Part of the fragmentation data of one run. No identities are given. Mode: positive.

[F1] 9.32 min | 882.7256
184.0726 = 4
337.2736 = 2
561.4473 = 2
571.4707 = 17
573.4850 = 27
585.4474 = 3
597.4865 = 5
599.5067 = 5
611.4642 = 1
623.5010 = 10
651.5327 = 3
680.6196 = 2
687.5693 = 1
688.5690 = 4
778.5815 = 5
847.6703 = 2
865.6880 = 9
882.7176 = 100

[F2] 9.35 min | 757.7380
83.0863 = 2
100.1134 = 31
184.0740 = 5
195.0334 = 2
337.2419 = 7
338.2456 = 6
355.2547 = 1
398.2958 = 2
416.3125 = 1
696.5861 = 2
697.5899 = 27
757.7427 = 100

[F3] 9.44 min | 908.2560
221.0850 = 3
337.2691 = 3
341.0200 = 4
355.0693 = 5
356.0715 = 3
357.0604 = 4
429.0879 = 11
431.0906 = 8
597.4886 = 80
599.4986 = 45
601.5192 = 4
611.4543 = 4
621.4803 = 6
623.4926 = 6
873.7145 = 4
891.6994 = 31
891.7350 = 4
908.2550 = 100

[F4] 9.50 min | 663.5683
161.1349 = 4
277.2162 = 12
295.2260 = 25
369.3512 = 99
495.2597 = 12
551.3264 = 12
607.3868 = 8
663.5626 = 100

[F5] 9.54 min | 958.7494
337.2730 = 1
613.4858 = 5
623.5073 = 5
637.4655 = 2
645.4981 = 1
647.5004 = 26
649.5176 = 22
659.4648 = 1
671.5006 = 4
898.5313 = 1
923.7037 = 2
941.7234 = 10
958.7519 = 100

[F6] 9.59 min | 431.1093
116.9683 = 15
195.0361 = 71
237.0823 = 100
431.1157 = 11

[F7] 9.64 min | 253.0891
59.0630 = 39
116.9682 = 67
134.9783 = 6
195.0366 = 100
253.0901 = 12

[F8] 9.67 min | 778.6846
221.0480 = 20
237.0422 = 10
473.3300 = 31
479.4019 = 7
481.4246 = 17
489.3128 = 7
491.3424 = 18
493.4250 = 6
505.4179 = 13
507.3291 = 9
507.4417 = 29
521.4496 = 10
522.5193 = 17
535.4704 = 11
547.4672 = 10
550.5641 = 6
575.5032 = 18
725.6154 = 10
731.5901 = 7
743.6218 = 100
760.7560 = 21
761.6349 = 37

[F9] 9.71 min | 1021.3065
59.0629 = 3
184.0607 = 1
184.0755 = 1
195.0359 = 1
827.6845 = 2
922.7021 = 2
1003.8842 = 2
1021.2996 = 100

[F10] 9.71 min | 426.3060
59.0611 = 4
100.1159 = 4
101.0618 = 39
131.0766 = 5
159.1046 = 9
195.0423 = 16
217.1434 = 7
264.2669 = 5
336.8583 = 11
345.2108 = 8
354.8815 = 5
366.1844 = 19
409.2857 = 100
409.3443 = 12
426.3120 = 74

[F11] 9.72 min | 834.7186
184.0751 = 10
313.2735 = 2
521.4591 = 2
523.4703 = 49
547.4674 = 8
549.4715 = 4
549.5209 = 3
551.5015 = 14
575.5021 = 10
577.5098 = 3
603.5331 = 47
651.5362 = 6
775.5206 = 3
817.6910 = 14
817.7790 = 7
834.7109 = 100

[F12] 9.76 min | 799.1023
217.0177 = 62
393.0352 = 4
411.0454 = 100
587.0492 = 6
605.0739 = 29
799.1052 = 5

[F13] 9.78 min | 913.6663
599.5035 = 4
600.4889 = 3
600.5077 = 6
601.5181 = 19
602.5220 = 33
896.7441 = 13
913.6630 = 100

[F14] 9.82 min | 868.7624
261.2211 = 6
571.4721 = 100
573.4876 = 94
597.4882 = 88
599.5031 = 13
833.7024 = 7
851.7117 = 63

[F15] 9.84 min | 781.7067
59.0638 = 11
184.0766 = 6
239.2364 = 3
467.4106 = 6
493.4222 = 4
509.4475 = 3
510.4651 = 7
521.4476 = 7
521.4709 = 6
523.4719 = 3
549.4980 = 6
576.5036 = 6
578.5313 = 3
580.5140 = 4
597.4775 = 3
598.4883 = 9
598.5187 = 4
722.4763 = 8
722.5113 = 3
746.6375 = 11
764.6351 = 3
781.7025 = 100

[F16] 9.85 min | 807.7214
59.0634 = 11
184.0714 = 3
286.3118 = 1
525.4809 = 1
606.5454 = 1
624.4897 = 1
624.5153 = 1
624.5640 = 2
748.5319 = 1
807.7175 = 100

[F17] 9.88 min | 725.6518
59.0621 = 9
195.0413 = 2
195.0530 = 1
279.0966 = 2
542.4882 = 4
628.4993 = 2
666.4824 = 3
725.6483 = 100

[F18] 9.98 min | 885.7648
59.0635 = 11
868.7062 = 1
885.7581 = 100

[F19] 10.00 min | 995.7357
195.0363 = 71
599.5014 = 9
623.5005 = 8
647.4980 = 12
648.5016 = 22
649.5170 = 52
650.5213 = 100
674.5206 = 6
696.5029 = 13
697.5234 = 4
698.5195 = 6
978.7682 = 22

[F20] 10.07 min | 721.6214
59.0635 = 14
151.0748 = 1
175.1483 = 1
269.2247 = 1
287.2381 = 3
321.2382 = 4
367.3301 = 1
367.3423 = 1
369.3475 = 5
417.3614 = 3
565.4585 = 3
580.5397 = 7
668.4616 = 2
686.4871 = 1
689.5753 = 5
703.7202 = 1
704.5928 = 6
704.6265 = 10
704.7390 = 1
721.6230 = 100

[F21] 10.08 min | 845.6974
261.2219 = 8
524.4760 = 7
545.4556 = 18
546.4582 = 36
547.4709 = 34
548.4752 = 62
549.4875 = 56
550.4910 = 100
552.5062 = 9
571.4719 = 28
572.4752 = 63
573.4873 = 30
574.4906 = 69
575.5017 = 10
576.5060 = 24
599.5024 = 16
600.5059 = 42
601.5179 = 9
602.5195 = 25
604.5377 = 9
810.7022 = 11
828.7143 = 58

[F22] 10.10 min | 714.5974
367.3395 = 7
369.3507 = 100
714.5889 = 13

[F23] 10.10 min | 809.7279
59.0641 = 6
184.0752 = 6
185.0753 = 1
494.4232 = 1
509.4424 = 1
510.4680 = 3
521.4632 = 1
536.4805 = 6
537.4819 = 1
538.4805 = 4
538.5032 = 1
549.4988 = 1
550.4957 = 2
563.5251 = 1
578.5164 = 1
579.5412 = 2
580.5186 = 1
592.5341 = 1
626.5278 = 4
792.6041 = 1
792.6459 = 1
809.7366 = 100

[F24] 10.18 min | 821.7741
521.4573 = 35
522.4607 = 65
523.4726 = 39
524.4757 = 67
547.4730 = 51
548.4759 = 100
549.4882 = 26
550.4920 = 56
575.5037 = 35
576.5076 = 84
577.5181 = 9
578.5225 = 23
604.5389 = 11
804.7157 = 7

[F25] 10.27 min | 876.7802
59.0626 = 1
574.4927 = 2
575.4969 = 4
576.5012 = 9
577.5074 = 14
578.5123 = 14
579.5180 = 10
580.5270 = 2
581.5307 = 1
600.5062 = 2
601.5107 = 7
602.5134 = 10
603.5161 = 9
604.5283 = 3
605.5315 = 2
841.7393 = 1
859.7557 = 11
876.7837 = 100

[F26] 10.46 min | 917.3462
611.8804 = 19
612.8843 = 100
613.8914 = 76
614.8962 = 12
917.3434 = 82

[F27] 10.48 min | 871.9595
250.2545 = 16
572.5689 = 100
572.5916 = 23
574.4840 = 13
574.5880 = 39
574.6379 = 10
575.4976 = 22
576.5031 = 14
576.5273 = 10
592.6176 = 13
597.4971 = 18
598.5018 = 23
598.5751 = 15
598.6100 = 31
599.5129 = 36
600.4924 = 10
600.6080 = 26
813.6743 = 34
854.7574 = 16
854.8358 = 56
854.8637 = 12
855.7357 = 16

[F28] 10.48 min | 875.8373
263.2376 = 7
313.2739 = 4
339.2901 = 4
574.4913 = 4
575.5014 = 71
576.5048 = 94
577.5171 = 68
578.5197 = 86
601.5175 = 71
602.5208 = 100
603.5357 = 15
604.5364 = 32
840.7530 = 7
858.7621 = 41
872.9773 = 7

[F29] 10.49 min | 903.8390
600.5082 = 4
601.5153 = 20
602.5216 = 55
603.5264 = 98
604.5325 = 100
605.5413 = 56
606.5444 = 43
629.5435 = 5
630.5444 = 5
886.7855 = 32

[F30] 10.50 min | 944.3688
59.0628 = 8
88.0761 = 2
100.1164 = 1
575.5139 = 1
577.5163 = 1
601.5135 = 2
603.5336 = 7
605.5506 = 1
611.8843 = 4
612.8970 = 3
613.8937 = 2
633.5804 = 1
633.6123 = 1
926.7583 = 2
927.7902 = 3
927.9402 = 1
941.7140 = 1
944.3710 = 100

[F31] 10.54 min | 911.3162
369.3518 = 4
605.8317 = 2
606.8502 = 17
607.8548 = 22
608.8580 = 18
609.8644 = 16
610.8727 = 13
611.8804 = 8
612.8829 = 5
613.8898 = 2
911.3066 = 100

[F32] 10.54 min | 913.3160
264.2679 = 2
287.2361 = 1
591.5325 = 8
592.5358 = 7
603.5235 = 1
607.8500 = 2
608.8580 = 22
609.8648 = 25
610.8722 = 22
611.8770 = 14
612.8834 = 8
613.5127 = 2
613.8862 = 4
614.5164 = 2
614.6270 = 2
625.5143 = 2
630.6157 = 1
632.6349 = 1
894.8587 = 8
895.8635 = 7
896.7682 = 2
913.3198 = 100

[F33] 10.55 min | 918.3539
612.8846 = 11
613.8909 = 100
614.8954 = 11
918.3499 = 100

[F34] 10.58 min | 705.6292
59.0620 = 24
184.0733 = 10
185.0790 = 3
195.0373 = 11
324.2089 = 2
326.2339 = 4
382.3722 = 2
385.2477 = 1
410.3762 = 1
510.2966 = 3
585.2573 = 1
652.4392 = 3
687.4642 = 7
687.4998 = 5
687.5635 = 2
703.3290 = 3
705.6265 = 100

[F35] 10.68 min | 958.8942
74.1028 = 9
100.1128 = 100
578.5363 = 12
603.5309 = 24
604.5259 = 21
605.5451 = 10
629.5682 = 28
673.5245 = 13
701.5627 = 19
898.7292 = 9
941.7953 = 45
941.8424 = 16
941.8660 = 10
941.9014 = 24

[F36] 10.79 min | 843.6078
195.0359 = 100
843.6165 = 23

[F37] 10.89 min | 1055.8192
116.9682 = 4
195.0360 = 81
1037.9956 = 11
1055.8163 = 100

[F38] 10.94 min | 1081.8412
116.9653 = 6
195.0369 = 77
369.3551 = 7
370.3478 = 5
887.7469 = 10
1081.8364 = 100

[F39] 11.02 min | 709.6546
59.0625 = 34
195.0338 = 4
369.3575 = 5
612.5002 = 2
656.4207 = 4
674.4170 = 3
674.4940 = 2
691.7031 = 3
692.4297 = 2
692.4785 = 4
692.6760 = 3
700.9404 = 4
709.6650 = 100

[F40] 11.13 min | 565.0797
195.0364 = 27
310.9976 = 6
329.0086 = 14
371.0548 = 100
565.0827 = 11

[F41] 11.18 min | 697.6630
59.0629 = 26
95.0861 = 2
195.0399 = 3
369.3510 = 10
512.2523 = 3
582.5439 = 5
600.4728 = 15
624.3894 = 6
679.6857 = 3
680.3914 = 3
697.6594 = 100

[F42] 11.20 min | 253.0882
59.0636 = 44
116.9685 = 74
134.9791 = 6
195.0368 = 100
253.0909 = 13

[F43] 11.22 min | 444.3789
59.0627 = 55
121.1014 = 4
123.1148 = 3
174.9803 = 4
185.1165 = 32
195.0386 = 4
221.1478 = 3
227.2007 = 8
250.1758 = 14
297.2414 = 5
315.1752 = 9
315.2567 = 7
347.3056 = 3
362.1947 = 7
384.2167 = 11
408.2307 = 5
427.2547 = 8
427.3152 = 11
427.3334 = 3
427.3670 = 5
427.3928 = 18
444.3840 = 100

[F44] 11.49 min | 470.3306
59.0516 = 5
87.0456 = 9
117.0898 = 3
175.1306 = 4
195.0368 = 5
203.1304 = 6
217.0202 = 4
233.1740 = 3
388.2064 = 2
407.2179 = 14
411.0350 = 3
411.2654 = 3
453.3042 = 41
470.3324 = 100

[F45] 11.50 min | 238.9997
77.0424 = 6
77.0495 = 4
88.9386 = 12
95.0516 = 3
105.0340 = 34
116.9679 = 55
117.9672 = 8
120.9824 = 11
163.0755 = 70
163.0868 = 15
179.9793 = 5
180.9791 = 9
195.0393 = 7
196.0414 = 24
197.0400 = 42
221.1567 = 18
224.1347 = 13
239.0013 = 100

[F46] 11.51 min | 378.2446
116.9663 = 16
147.1120 = 10
171.1194 = 19
189.1629 = 8
215.1474 = 8
240.1566 = 9
249.1788 = 30
256.9713 = 16
257.9723 = 9
279.0956 = 13
286.9622 = 19
306.2084 = 32
317.9772 = 18
318.0338 = 10
324.2277 = 43
325.2221 = 33
342.2216 = 41
342.2435 = 8
343.2324 = 25
360.2381 = 24
361.2388 = 63
378.2494 = 100

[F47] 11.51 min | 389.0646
116.9689 = 26
195.0367 = 100
371.0553 = 18
389.0673 = 7

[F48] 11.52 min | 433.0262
116.9690 = 13
119.0847 = 10
135.0784 = 6
149.0276 = 13
195.0349 = 32
196.0330 = 12
197.0419 = 8
217.0156 = 44
237.0794 = 5
238.0783 = 16
239.0016 = 81
239.0901 = 100
239.1243 = 5
269.0001 = 8
282.1404 = 7
336.3110 = 9
345.0560 = 7
348.1261 = 15
392.1827 = 7
416.2210 = 50
416.2634 = 10
433.0220 = 46

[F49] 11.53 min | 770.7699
111.1204 = 6
184.0721 = 20
277.2132 = 4
347.3682 = 7
447.4838 = 6
473.5027 = 12
475.5247 = 31
524.4719 = 4
529.5879 = 15
583.6155 = 16
705.4802 = 19
735.4834 = 10
753.7573 = 98
753.8073 = 5
770.7726 = 100

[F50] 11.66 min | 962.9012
549.4880 = 4
563.5058 = 1
577.5186 = 18
605.5519 = 4
661.6149 = 5
663.6284 = 20
675.6276 = 1
677.6425 = 2
689.6448 = 23
691.6620 = 10
703.6637 = 2
717.6721 = 2
962.9100 = 100

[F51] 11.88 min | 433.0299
116.9680 = 5
119.0853 = 13
120.0890 = 8
135.0818 = 7
136.0846 = 4
195.0367 = 41
196.0397 = 8
197.0411 = 6
217.0179 = 42
237.0823 = 8
238.0863 = 12
239.0001 = 81
239.0890 = 100
314.9853 = 7
319.2831 = 4
345.0621 = 7
415.2150 = 6
416.2153 = 53
433.0291 = 36

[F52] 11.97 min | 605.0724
217.0177 = 100
411.0467 = 88
605.0748 = 11

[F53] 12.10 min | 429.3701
59.0631 = 4
116.9694 = 4
149.0964 = 2
163.1116 = 4
165.0917 = 20
177.0906 = 2
191.1091 = 4
193.0199 = 2
193.0549 = 2
195.0362 = 14
205.1216 = 2
219.1373 = 1
234.9896 = 2
235.0678 = 4
268.2648 = 2
310.9960 = 2
329.0032 = 3
370.9640 = 2
371.0551 = 19
371.1657 = 2
383.3321 = 12
429.3729 = 100

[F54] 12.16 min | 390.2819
116.9676 = 43
117.9712 = 13
134.9792 = 5
195.0361 = 97
196.0394 = 100
279.2304 = 4
330.0096 = 4
354.2641 = 10
355.2839 = 6
372.0585 = 41
373.3107 = 6
390.2856 = 8

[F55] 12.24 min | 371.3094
59.0625 = 25
116.9685 = 48
134.9773 = 4
184.8573 = 5
195.0362 = 100
268.2630 = 10
268.9495 = 11
310.9974 = 24
329.0068 = 26
353.0468 = 6
354.3716 = 6

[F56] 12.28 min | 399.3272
59.0632 = 10
173.0961 = 4
195.0359 = 2
199.0719 = 9
217.0181 = 22
256.9658 = 8
279.0570 = 6
296.2961 = 8
299.1620 = 10
338.9605 = 43
339.1540 = 7
356.9703 = 3
363.3036 = 3
381.2067 = 5
381.3154 = 26
382.2109 = 3
382.2383 = 3
382.2920 = 2
382.3653 = 6
399.3250 = 100

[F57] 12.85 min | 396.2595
59.0629 = 90
101.0602 = 29
113.1328 = 4
149.0233 = 64
195.0348 = 4
217.1411 = 4
249.0768 = 5
250.1910 = 6
261.1514 = 10
277.0328 = 4
325.2233 = 13
337.9574 = 7
338.1940 = 5
343.2287 = 8
351.2351 = 5
361.2409 = 6
378.1891 = 11
379.2129 = 26
379.2482 = 45
396.2628 = 100

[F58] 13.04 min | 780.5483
146.9808 = 1
184.0737 = 4
475.3371 = 1
507.4435 = 1
509.4552 = 3
521.4526 = 2
523.4724 = 1
535.4664 = 2
537.4860 = 1
575.5018 = 3
597.4849 = 10
721.4765 = 12
745.6019 = 1
745.6306 = 2
745.6540 = 1
763.6359 = 1
780.5518 = 100

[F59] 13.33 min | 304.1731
69.0349 = 6
113.0601 = 100
199.1695 = 5
287.1499 = 19
304.1774 = 24

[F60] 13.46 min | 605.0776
217.0180 = 100
411.0468 = 89
605.0746 = 10

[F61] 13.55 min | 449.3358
59.0625 = 97
116.9677 = 10
195.0347 = 35
196.0413 = 22
197.0407 = 17
232.9905 = 12
239.0027 = 14
253.0895 = 9
254.0979 = 7
254.9743 = 32
255.0575 = 8
255.0930 = 15
345.0006 = 16
361.0341 = 23
386.1940 = 9
387.0810 = 8
388.9376 = 16
389.0416 = 10
389.1187 = 7
414.2389 = 8
414.2899 = 7
449.3384 = 100

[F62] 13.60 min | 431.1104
116.9685 = 15
195.0356 = 69
237.0831 = 100
431.1125 = 9

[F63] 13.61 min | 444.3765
59.0631 = 69
101.0646 = 3
174.9717 = 3
185.1177 = 11
217.0145 = 6
250.1129 = 3
250.1761 = 28
251.1451 = 3
315.1848 = 7
340.0098 = 3
347.3198 = 11
354.1983 = 3
364.1534 = 3
384.2049 = 6
384.2225 = 7
409.3744 = 5
427.2016 = 6
427.2896 = 6
427.3273 = 11
427.3712 = 7
427.3903 = 9
444.3811 = 100

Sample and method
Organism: Homo sapiens
Time: 3 months
Method: positive mode
Treatment: aromatase inhibitor therapy
Clinical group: stopped therapy within 6 months due to arthralgia
Material: serum
Dataset: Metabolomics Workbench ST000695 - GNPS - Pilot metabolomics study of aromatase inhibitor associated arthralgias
